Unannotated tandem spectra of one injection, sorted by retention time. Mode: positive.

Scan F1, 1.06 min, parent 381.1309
mass=111.043, height=49
mass=136.059, height=113
mass=144.083, height=67
mass=156.082, height=168
mass=168.079, height=55
mass=170.060, height=60
mass=182.061, height=93
mass=184.075, height=87
mass=188.072, height=68
mass=197.085, height=70
mass=200.044, height=66
mass=202.087, height=84
mass=203.053, height=1000
mass=204.061, height=95
mass=205.051, height=80
mass=212.073, height=102
mass=222.078, height=139
mass=230.080, height=133
mass=236.093, height=144
mass=254.101, height=298
mass=290.102, height=70
mass=346.095, height=65

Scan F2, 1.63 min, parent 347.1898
mass=85.030, height=96
mass=112.113, height=85
mass=123.045, height=1000
mass=124.046, height=97
mass=156.080, height=78
mass=165.054, height=253
mass=168.081, height=64
mass=182.061, height=52
mass=222.111, height=260
mass=223.112, height=67
mass=293.188, height=74
mass=329.113, height=113
mass=331.122, height=55
mass=332.111, height=48

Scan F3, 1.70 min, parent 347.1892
mass=110.073, height=52
mass=112.114, height=56
mass=123.044, height=1000
mass=124.052, height=110
mass=137.060, height=70
mass=156.083, height=73
mass=165.055, height=300
mass=170.061, height=47
mass=222.113, height=331
mass=223.120, height=70
mass=257.096, height=64
mass=293.185, height=118
mass=329.116, height=130
mass=345.146, height=60

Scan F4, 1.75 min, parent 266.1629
mass=84.082, height=62
mass=98.976, height=45
mass=112.112, height=179
mass=119.085, height=45
mass=123.044, height=1000
mass=124.049, height=57
mass=127.039, height=41
mass=129.138, height=53
mass=131.085, height=45
mass=137.060, height=72
mass=165.056, height=69
mass=222.113, height=330
mass=223.115, height=42

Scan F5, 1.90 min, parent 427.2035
mass=131.086, height=60
mass=145.029, height=148
mass=159.119, height=80
mass=163.040, height=225
mass=175.074, height=87
mass=176.075, height=55
mass=177.055, height=1000
mass=178.057, height=159
mass=187.112, height=71
mass=193.091, height=55
mass=198.116, height=60
mass=211.111, height=63
mass=216.122, height=103
mass=217.121, height=72
mass=229.121, height=78
mass=235.134, height=52
mass=247.138, height=114
mass=248.129, height=102
mass=265.144, height=567
mass=266.151, height=112
mass=343.166, height=175
mass=344.176, height=58

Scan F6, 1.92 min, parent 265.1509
mass=117.033, height=199
mass=123.045, height=144
mass=134.036, height=46
mass=145.029, height=829
mass=146.032, height=63
mass=149.060, height=188
mass=177.055, height=1000
mass=178.058, height=83

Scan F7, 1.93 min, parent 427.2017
mass=135.078, height=53
mass=145.028, height=101
mass=147.080, height=54
mass=163.040, height=71
mass=173.133, height=56
mass=175.079, height=57
mass=177.055, height=1000
mass=178.057, height=102
mass=187.112, height=57
mass=193.087, height=86
mass=198.115, height=60
mass=201.130, height=86
mass=203.109, height=82
mass=216.123, height=71
mass=229.123, height=111
mass=247.134, height=98
mass=248.125, height=57
mass=265.143, height=311
mass=266.149, height=67
mass=343.164, height=178
mass=344.169, height=61
mass=373.173, height=51

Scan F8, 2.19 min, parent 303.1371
mass=195.093, height=1000
mass=196.096, height=107
mass=207.094, height=113
mass=224.095, height=59
mass=225.101, height=67
mass=241.099, height=310
mass=242.101, height=59
mass=267.114, height=75
mass=285.124, height=881
mass=286.129, height=147
mass=303.136, height=110

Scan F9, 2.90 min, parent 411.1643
mass=84.082, height=61
mass=86.099, height=53
mass=110.070, height=71
mass=120.083, height=66
mass=129.101, height=134
mass=133.104, height=51
mass=143.040, height=50
mass=162.021, height=94
mass=177.054, height=112
mass=201.038, height=52
mass=203.054, height=444
mass=211.122, height=94
mass=230.144, height=54
mass=231.100, height=103
mass=231.145, height=76
mass=409.113, height=66
mass=411.163, height=1000

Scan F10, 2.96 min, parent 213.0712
mass=140.050, height=217
mass=167.060, height=432
mass=185.072, height=1000
mass=186.077, height=48

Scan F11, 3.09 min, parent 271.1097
mass=129.071, height=44
mass=144.082, height=51
mass=156.083, height=172
mass=159.094, height=42
mass=168.083, height=55
mass=170.098, height=101
mass=184.077, height=155
mass=198.092, height=1000
mass=199.096, height=119
mass=202.088, height=63

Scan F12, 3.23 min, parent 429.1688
mass=129.104, height=52
mass=195.094, height=80
mass=211.088, height=1000
mass=212.089, height=170
mass=247.088, height=114
mass=261.104, height=290
mass=262.109, height=60
mass=277.102, height=56
mass=278.107, height=598
mass=279.111, height=161
mass=285.125, height=57
mass=302.128, height=206
mass=303.131, height=75
mass=327.119, height=41
mass=345.121, height=172
mass=346.130, height=48
mass=375.133, height=48
mass=393.147, height=232
mass=394.147, height=57
mass=411.158, height=76
mass=411.201, height=117

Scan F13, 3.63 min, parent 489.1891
mass=130.066, height=86
mass=177.055, height=43
mass=226.122, height=124
mass=236.108, height=538
mass=237.111, height=125
mass=238.124, height=103
mass=254.119, height=1000
mass=255.122, height=191
mass=263.118, height=47
mass=309.125, height=52
mass=327.137, height=49

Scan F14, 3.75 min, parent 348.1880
mass=112.113, height=49
mass=123.045, height=1000
mass=124.049, height=51
mass=165.055, height=85
mass=222.113, height=578
mass=223.117, height=91
mass=293.188, height=207
mass=303.051, height=64

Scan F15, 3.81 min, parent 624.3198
mass=540.008, height=92
mass=592.385, height=90
mass=616.790, height=75
mass=617.291, height=56
mass=622.031, height=1000

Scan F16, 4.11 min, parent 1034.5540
mass=86.098, height=16
mass=136.074, height=14
mass=157.102, height=13
mass=163.038, height=46
mass=229.120, height=22
mass=282.146, height=19
mass=300.157, height=29
mass=325.123, height=16
mass=429.204, height=52
mass=430.203, height=13
mass=468.241, height=14
mass=528.265, height=36
mass=578.411, height=67
mass=579.404, height=50
mass=711.416, height=12
mass=798.369, height=13
mass=860.400, height=13
mass=1016.539, height=13
mass=1030.477, height=13
mass=1031.520, height=22
mass=1032.516, height=36
mass=1034.556, height=1000

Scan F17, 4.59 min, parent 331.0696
mass=149.059, height=166
mass=183.054, height=112
mass=195.056, height=119
mass=209.110, height=126
mass=211.050, height=191
mass=213.065, height=162
mass=219.091, height=286
mass=221.071, height=207
mass=222.080, height=233
mass=229.060, height=164
mass=237.101, height=291
mass=239.085, height=118
mass=247.087, height=234
mass=251.083, height=473
mass=265.098, height=1000
mass=266.100, height=178
mass=275.081, height=235
mass=283.110, height=266
mass=293.093, height=969
mass=294.096, height=224
mass=311.104, height=468
mass=331.070, height=181

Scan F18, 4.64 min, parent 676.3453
mass=86.096, height=72
mass=120.082, height=177
mass=129.101, height=64
mass=163.039, height=1000
mass=164.045, height=86
mass=225.125, height=66
mass=243.132, height=48
mass=281.115, height=46
mass=638.003, height=41
mass=676.345, height=398

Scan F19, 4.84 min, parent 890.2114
mass=120.080, height=62
mass=129.102, height=171
mass=136.076, height=1000
mass=200.141, height=76
mass=240.137, height=43
mass=280.085, height=42
mass=297.109, height=384
mass=297.192, height=76
mass=298.110, height=51
mass=339.202, height=239
mass=340.202, height=43
mass=350.216, height=44
mass=367.199, height=48
mass=368.231, height=102
mass=499.275, height=83
mass=502.265, height=120
mass=573.307, height=61
mass=682.898, height=43

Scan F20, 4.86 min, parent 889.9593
mass=91.056, height=55
mass=110.072, height=43
mass=129.101, height=202
mass=136.076, height=1000
mass=137.080, height=76
mass=143.116, height=42
mass=159.091, height=51
mass=235.148, height=42
mass=297.108, height=391
mass=297.193, height=102
mass=299.173, height=47
mass=339.205, height=174
mass=340.210, height=57
mass=368.223, height=91
mass=369.224, height=41
mass=499.278, height=84
mass=502.267, height=69
mass=573.307, height=47

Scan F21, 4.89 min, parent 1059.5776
mass=86.098, height=6
mass=127.039, height=6
mass=145.050, height=5
mass=163.057, height=6
mass=237.130, height=5
mass=243.136, height=9
mass=273.219, height=12
mass=325.115, height=7
mass=350.220, height=15
mass=356.219, height=10
mass=368.226, height=6
mass=415.324, height=5
mass=440.282, height=6
mass=609.367, height=5
mass=687.351, height=14
mass=704.376, height=8
mass=1041.579, height=7
mass=1059.582, height=1000

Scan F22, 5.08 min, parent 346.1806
mass=246.128, height=1000
mass=247.132, height=181
mass=346.179, height=873

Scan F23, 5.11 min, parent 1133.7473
mass=86.098, height=419
mass=116.071, height=1000
mass=136.075, height=425
mass=143.117, height=291
mass=187.144, height=160
mass=194.117, height=198
mass=229.154, height=411
mass=230.141, height=145
mass=1112.492, height=175
mass=1112.736, height=227
mass=1112.986, height=313
mass=1113.240, height=265
mass=1113.498, height=158
mass=1113.734, height=126
mass=1119.743, height=223
mass=1119.987, height=465
mass=1120.241, height=468
mass=1120.486, height=543
mass=1120.754, height=312
mass=1120.985, height=288
mass=1121.222, height=204
mass=1129.745, height=142

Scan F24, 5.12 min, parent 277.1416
mass=205.077, height=1000
mass=206.080, height=101
mass=233.072, height=684
mass=234.074, height=82
mass=251.080, height=298
mass=260.107, height=108

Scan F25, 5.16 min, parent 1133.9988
mass=86.098, height=336
mass=116.071, height=1000
mass=136.076, height=520
mass=143.117, height=300
mass=171.113, height=137
mass=187.145, height=135
mass=194.119, height=229
mass=229.155, height=517
mass=230.140, height=133
mass=1112.491, height=171
mass=1112.736, height=306
mass=1112.994, height=273
mass=1113.234, height=188
mass=1113.493, height=169
mass=1119.733, height=171
mass=1119.990, height=332
mass=1120.234, height=507
mass=1120.493, height=523
mass=1120.739, height=359
mass=1120.995, height=343
mass=1121.245, height=194
mass=1131.594, height=190

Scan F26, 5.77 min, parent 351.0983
mass=206.082, height=66
mass=219.091, height=48
mass=235.089, height=53
mass=247.088, height=270
mass=248.088, height=76
mass=263.082, height=1000
mass=264.086, height=243
mass=291.073, height=175
mass=305.092, height=205
mass=323.103, height=200
mass=351.100, height=110

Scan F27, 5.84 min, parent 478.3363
mass=184.113, height=90
mass=206.103, height=51
mass=224.112, height=109
mass=250.255, height=91
mass=262.254, height=77
mass=280.262, height=339
mass=281.266, height=54
mass=298.274, height=387
mass=299.279, height=69
mass=315.193, height=70
mass=316.286, height=1000
mass=317.289, height=297
mass=318.289, height=56
mass=322.272, height=64
mass=340.286, height=54
mass=358.293, height=87
mass=359.298, height=92
mass=434.248, height=68
mass=442.319, height=62
mass=478.336, height=265

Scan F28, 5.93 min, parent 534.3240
mass=104.108, height=133
mass=184.073, height=1000
mass=518.323, height=252
mass=531.365, height=300
mass=532.370, height=52
mass=532.404, height=50

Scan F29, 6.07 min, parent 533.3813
mass=184.073, height=75
mass=530.359, height=22
mass=531.367, height=475
mass=533.382, height=1000

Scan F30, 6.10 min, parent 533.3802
mass=184.074, height=29
mass=531.365, height=299
mass=533.381, height=1000

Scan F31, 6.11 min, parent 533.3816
mass=184.071, height=48
mass=531.365, height=450
mass=533.381, height=1000

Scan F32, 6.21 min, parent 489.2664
mass=115.055, height=87
mass=117.069, height=271
mass=118.074, height=48
mass=184.074, height=260
mass=284.143, height=62
mass=285.150, height=102
mass=310.148, height=75
mass=313.143, height=57
mass=314.146, height=43
mass=326.168, height=157
mass=327.173, height=1000
mass=328.176, height=261
mass=329.179, height=41
mass=342.164, height=60
mass=355.168, height=749
mass=356.170, height=192
mass=372.191, height=68
mass=444.250, height=48
mass=445.241, height=49
mass=461.270, height=179
mass=462.271, height=69
mass=489.266, height=264

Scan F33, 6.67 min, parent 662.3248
mass=155.013, height=78
mass=188.094, height=115
mass=228.087, height=235
mass=290.038, height=71
mass=308.053, height=126
mass=326.059, height=105
mass=337.274, height=532
mass=338.274, height=97
mass=439.222, height=219
mass=457.234, height=1000
mass=458.236, height=322
mass=473.200, height=233
mass=474.202, height=79
mass=500.276, height=90
mass=542.282, height=116
mass=622.029, height=771
mass=626.309, height=187
mass=627.305, height=83
mass=644.314, height=102
mass=659.413, height=271
mass=660.412, height=144
mass=662.326, height=557

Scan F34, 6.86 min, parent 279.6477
mass=86.098, height=176
mass=104.108, height=379
mass=112.991, height=320
mass=118.921, height=100
mass=125.000, height=202
mass=131.002, height=314
mass=133.066, height=263
mass=136.931, height=248
mass=139.029, height=102
mass=148.036, height=98
mass=149.012, height=215
mass=154.942, height=206
mass=162.948, height=79
mass=167.023, height=97
mass=172.953, height=124
mass=180.957, height=214
mass=184.073, height=1000
mass=190.963, height=221
mass=198.967, height=228
mass=210.968, height=128
mass=216.978, height=211
mass=228.978, height=145

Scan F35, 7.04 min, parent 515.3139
mass=86.097, height=49
mass=104.108, height=390
mass=146.981, height=163
mass=184.075, height=49
mass=313.274, height=224
mass=459.248, height=1000
mass=460.253, height=150
mass=478.329, height=87
mass=485.776, height=41

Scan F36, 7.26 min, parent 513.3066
mass=155.011, height=104
mass=173.021, height=69
mass=184.074, height=380
mass=185.076, height=46
mass=263.239, height=43
mass=339.290, height=1000
mass=340.294, height=217
mass=510.353, height=49
mass=511.334, height=61

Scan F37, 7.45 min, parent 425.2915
mass=95.086, height=61
mass=98.984, height=109
mass=123.114, height=61
mass=155.011, height=313
mass=173.020, height=105
mass=239.240, height=55
mass=313.274, height=1000

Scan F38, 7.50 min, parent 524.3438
mass=85.101, height=43
mass=95.087, height=53
mass=98.986, height=58
mass=104.108, height=92
mass=155.012, height=78
mass=173.022, height=56
mass=184.074, height=706
mass=185.081, height=102
mass=239.238, height=175
mass=240.238, height=58
mass=257.252, height=46
mass=267.272, height=52
mass=313.275, height=221
mass=314.274, height=65
mass=339.294, height=46
mass=341.305, height=1000
mass=342.311, height=196
mass=354.304, height=83
mass=522.357, height=57

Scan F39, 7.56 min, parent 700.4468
mass=123.117, height=94
mass=137.133, height=47
mass=145.050, height=62
mass=163.063, height=119
mass=249.258, height=105
mass=267.268, height=575
mass=268.271, height=86
mass=285.280, height=74
mass=341.306, height=1000
mass=342.309, height=268
mass=359.315, height=286
mass=360.317, height=81
mass=361.190, height=60
mass=543.346, height=52

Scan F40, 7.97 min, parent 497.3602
mass=184.074, height=247
mass=203.054, height=146
mass=222.992, height=51
mass=495.350, height=124
mass=497.360, height=1000

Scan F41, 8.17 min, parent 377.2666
mass=97.067, height=44
mass=112.994, height=54
mass=131.002, height=106
mass=149.013, height=114
mass=165.095, height=50
mass=167.020, height=57
mass=177.134, height=52
mass=195.118, height=46
mass=319.196, height=59
mass=320.201, height=44
mass=337.207, height=244
mass=338.206, height=188
mass=347.263, height=74
mass=377.265, height=1000

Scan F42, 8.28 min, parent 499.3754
mass=184.076, height=81
mass=203.053, height=219
mass=441.210, height=51
mass=496.349, height=58
mass=497.278, height=115
mass=497.361, height=161
mass=499.375, height=1000

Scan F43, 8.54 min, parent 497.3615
mass=89.060, height=66
mass=133.086, height=158
mass=177.118, height=30
mass=184.072, height=34
mass=203.051, height=154
mass=283.177, height=96
mass=284.184, height=22
mass=365.106, height=21
mass=495.346, height=45
mass=497.360, height=1000

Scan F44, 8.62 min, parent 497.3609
mass=89.060, height=36
mass=140.071, height=97
mass=184.070, height=77
mass=203.054, height=118
mass=337.202, height=62
mass=495.337, height=69
mass=497.361, height=1000

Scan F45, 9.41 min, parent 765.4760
mass=184.074, height=101
mass=203.054, height=469
mass=585.415, height=1000
mass=586.418, height=388
mass=587.421, height=73

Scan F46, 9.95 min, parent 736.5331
mass=482.306, height=7
mass=736.533, height=1000

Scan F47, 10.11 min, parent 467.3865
mass=203.052, height=53
mass=467.389, height=1000

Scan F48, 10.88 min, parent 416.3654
mass=150.070, height=139
mass=151.075, height=1000
mass=152.081, height=147
mass=177.092, height=143
mass=178.097, height=41
mass=191.107, height=193
mass=205.125, height=47
mass=416.368, height=149

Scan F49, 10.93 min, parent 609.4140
mass=80.948, height=71
mass=185.132, height=50
mass=203.053, height=1000
mass=204.058, height=64
mass=261.012, height=84
mass=282.278, height=66
mass=310.321, height=64
mass=609.412, height=976

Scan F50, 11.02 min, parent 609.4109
mass=203.053, height=1000
mass=261.012, height=45
mass=447.293, height=50
mass=609.409, height=637

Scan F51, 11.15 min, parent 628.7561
mass=203.053, height=76
mass=365.094, height=54
mass=447.290, height=89
mass=505.333, height=78
mass=621.417, height=76
mass=628.760, height=1000

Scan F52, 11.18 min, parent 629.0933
mass=80.950, height=33
mass=203.053, height=30
mass=365.110, height=31
mass=371.237, height=39
mass=389.251, height=52
mass=447.283, height=39
mass=467.321, height=56
mass=525.357, height=50
mass=563.375, height=34
mass=621.419, height=44
mass=629.092, height=1000

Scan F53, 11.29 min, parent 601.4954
mass=194.129, height=67
mass=203.055, height=133
mass=365.107, height=254
mass=601.496, height=1000

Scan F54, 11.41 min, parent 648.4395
mass=185.042, height=33
mass=313.195, height=39
mass=365.113, height=40
mass=389.253, height=33
mass=409.271, height=38
mass=438.286, height=65
mass=438.795, height=31
mass=503.316, height=36
mass=563.378, height=31
mass=648.439, height=1000

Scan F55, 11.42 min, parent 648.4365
mass=174.013, height=26
mass=313.201, height=25
mass=365.107, height=34
mass=389.252, height=54
mass=438.271, height=23
mass=447.291, height=33
mass=467.815, height=44
mass=505.342, height=31
mass=563.371, height=28
mass=621.419, height=43
mass=648.442, height=1000

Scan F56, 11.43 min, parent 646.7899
mass=365.107, height=727
mass=380.248, height=483
mass=389.254, height=1000
mass=409.265, height=616
mass=417.253, height=459
mass=438.286, height=523
mass=563.376, height=552
mass=632.420, height=442

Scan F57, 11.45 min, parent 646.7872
mass=157.106, height=418
mass=203.059, height=428
mass=313.199, height=640
mass=365.107, height=543
mass=380.250, height=409
mass=389.251, height=461
mass=409.264, height=442
mass=447.291, height=1000
mass=467.300, height=375
mass=505.326, height=486
mass=525.349, height=471
mass=621.420, height=510

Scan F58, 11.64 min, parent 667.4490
mass=365.108, height=54
mass=409.267, height=49
mass=438.286, height=35
mass=447.291, height=56
mass=496.326, height=46
mass=621.422, height=44
mass=651.774, height=75
mass=667.451, height=1000

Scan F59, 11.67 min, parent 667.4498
mass=87.048, height=46
mass=157.125, height=34
mass=203.050, height=69
mass=365.105, height=54
mass=371.243, height=35
mass=409.276, height=45
mass=438.285, height=51
mass=447.293, height=59
mass=467.306, height=35
mass=475.282, height=50
mass=481.306, height=44
mass=496.845, height=47
mass=525.347, height=39
mass=563.368, height=42
mass=568.367, height=38
mass=591.363, height=34
mass=621.417, height=38
mass=622.032, height=34
mass=649.425, height=42
mass=651.437, height=72
mass=652.437, height=45
mass=667.450, height=1000

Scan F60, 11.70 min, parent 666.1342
mass=158.964, height=393
mass=203.056, height=495
mass=293.182, height=393
mass=331.208, height=525
mass=342.222, height=434
mass=365.111, height=867
mass=423.265, height=750
mass=438.286, height=403
mass=447.292, height=745
mass=467.305, height=617
mass=467.806, height=495
mass=481.302, height=1000
mass=505.338, height=495
mass=510.562, height=602
mass=591.371, height=398
mass=621.420, height=546
mass=649.413, height=398
mass=651.764, height=648
mass=663.460, height=408

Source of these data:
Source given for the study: food metagenome
MS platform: maXis
Run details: material: Tomato_catsup; food category: food_source_plant; setting: solid material, frozen; method: C18 reverse phase UHPLC, ESI positive, Bruker maXis impact HD; extract: ethanol-water (19:1)
Title: GFOP - Food - Beverage - Data set 1
Keywords: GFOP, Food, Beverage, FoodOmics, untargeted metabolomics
